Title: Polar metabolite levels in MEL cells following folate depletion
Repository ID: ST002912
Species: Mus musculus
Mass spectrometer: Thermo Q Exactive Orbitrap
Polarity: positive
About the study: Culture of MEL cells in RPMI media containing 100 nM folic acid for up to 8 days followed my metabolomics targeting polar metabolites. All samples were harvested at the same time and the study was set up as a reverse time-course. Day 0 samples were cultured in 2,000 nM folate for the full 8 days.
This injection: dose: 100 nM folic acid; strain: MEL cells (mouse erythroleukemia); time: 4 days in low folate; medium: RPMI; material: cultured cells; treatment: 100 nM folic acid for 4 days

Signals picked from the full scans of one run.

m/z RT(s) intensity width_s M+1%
508.003 667 7.4e7 14 11
529.972 667 2.2e7 14 23
212.095 667 1.1e7 44 7
287.063 667 9.1e6 13 7
428.036 667 3.3e6 17 12
545.949 667 1.8e6 11 12
348.070 667 1.8e6 18 10
136.062 667 1.6e6 21 6
405.009 671 5.9e6 14 10
584.088 671 5.0e6 16 19
422.035 671 3.4e6 14 10
195.977 674 8.2e5 16 -
291.129 676 2.5e6 10 10
744.082 676 2.1e6 16 26
191.066 678 1.4e6 14 6
123.055 680 2.0e6 23 6
427.095 685 4.8e6 12 13
261.037 685 2.4e6 12 7
225.016 685 2.3e6 14 6
278.063 685 2.2e6 12 6
243.026 685 1.6e6 14 7
431.102 685 1.5e6 12 10
127.039 685 1.3e6 14 7
283.018 685 1.0e6 12 8
375.114 689 9.9e6 13 13
187.000 690 8.9e5 16 -
242.641 692 5.8e6 16 22
470.080 692 8.8e5 13 16
203.150 697 5.0e6 19 9
467.996 708 3.7e6 13 10
489.966 708 2.2e6 13 23
613.158 715 3.9e7 14 25
307.083 715 6.8e6 12 22
616.161 715 3.1e6 14 22
635.141 715 2.0e6 16 24
146.165 715 1.0e6 26 8
277.103 718 1.5e6 10 12
171.113 718 1.1e6 491 -
263.087 721 9.1e5 14 9
249.071 725 9.8e5 16 10
